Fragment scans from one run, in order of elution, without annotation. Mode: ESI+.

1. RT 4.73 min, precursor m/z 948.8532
strong (>30%): 110.0717 183.1486 185.0909 211.1420 226.1207 245.1300 268.1302 286.1398 326.2098 371.2268 381.2126 399.2241 436.2555 507.2218
medium (5-30%): 186.0978 198.1233 339.2014 453.2474

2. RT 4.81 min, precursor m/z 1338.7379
strong (>30%): 226.1189 345.1759
medium (5-30%): 138.0567 198.1232 204.0913 211.1451 268.1640 327.1686 346.1791 347.1786 367.2415 410.2397 436.2522 488.2125 555.3123 780.4232 781.4254 1167.6392

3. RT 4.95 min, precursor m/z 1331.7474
strong (>30%): 226.1190 345.1765 780.4242
medium (5-30%): 168.0658 169.1354 183.1521 197.1280 204.0871 211.1459 339.2072 346.1808 436.2542 440.2589 470.2496 555.3126 556.3183 598.2955 781.4276

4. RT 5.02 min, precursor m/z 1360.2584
strong (>30%): 183.1470 198.1219 204.0861 211.1416 226.1193 227.1212 228.1747 257.1242 410.2370 436.2570 440.2501 458.2592 459.2638 511.2860 893.5128
medium (5-30%): 245.1265 268.1620 422.2348

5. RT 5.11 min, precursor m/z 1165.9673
strong (>30%): 169.0969 187.1095 198.1241 211.1447 226.1185 410.2398 436.2545 596.3405
medium (5-30%): 110.0716 183.1497 204.0881 268.1659 318.1405 408.2594 437.2666 511.2860 572.3373 598.3008

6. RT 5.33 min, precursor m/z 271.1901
strong (>30%): 102.0918 256.2633
medium (5-30%): 88.0783 95.0857 97.0751 106.0865 107.0510 114.0031 167.1342 179.9504 187.8347 193.1626 202.0495 211.2054 212.2366 230.2464 234.1571 251.1669

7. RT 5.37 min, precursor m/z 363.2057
strong (>30%): 183.0697 201.0800 219.0906 237.1011
medium (5-30%): 128.9851 202.0805 220.0924 238.1051 255.1099 263.1283 363.2055
weak (<5%): 85.0284 94.0746 109.1015 110.9777 131.0181 239.1045 315.1960

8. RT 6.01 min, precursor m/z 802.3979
strong (>30%): 152.0709 337.2742 538.2929 556.3032 557.3031
medium (5-30%): 106.0646 140.0711 188.0891 220.0396 294.0753 338.2797 350.1462 437.1914 478.2893 558.3071 586.3109 604.3300 766.3699

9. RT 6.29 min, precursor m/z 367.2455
strong (>30%): 172.9553 184.0706 337.2080 367.2437
medium (5-30%): 96.0885 105.1142 124.9996 136.9282 151.1088 167.0483 205.1168 228.9795 240.0987 241.1036 319.1911 338.2014 355.2141 365.2245

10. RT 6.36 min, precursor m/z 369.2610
strong (>30%): 369.2591
medium (5-30%): 95.0818 97.9683 102.9751 125.9219 145.9849 147.0846 163.9501 165.0336 175.9807 181.0812 195.0973 195.1402 199.0275 293.0178 348.7376 367.1933 367.2433

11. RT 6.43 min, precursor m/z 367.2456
strong (>30%): 367.2437
medium (5-30%): 99.0791 104.1089 105.0714 114.0901 123.0782 125.0979 132.0097 152.1564 167.1033 171.1178 172.1047 195.0957 247.0974 254.0924 287.1538 305.1904 365.1088

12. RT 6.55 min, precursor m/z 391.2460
strong (>30%): 391.2449
medium (5-30%): 95.0857 106.0415 109.0998 116.9810 121.1038 123.0850 138.9786 147.1111 149.0232 154.0232 175.0826 217.0797 228.9754 229.0567 282.2804 291.1189 333.1503

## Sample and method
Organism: Homo sapiens
Acquired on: maXis
Study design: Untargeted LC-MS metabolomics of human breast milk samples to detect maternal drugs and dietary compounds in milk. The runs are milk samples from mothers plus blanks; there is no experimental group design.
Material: breast milk
Method: RPLC positive mode, maXis impact HD
Dataset: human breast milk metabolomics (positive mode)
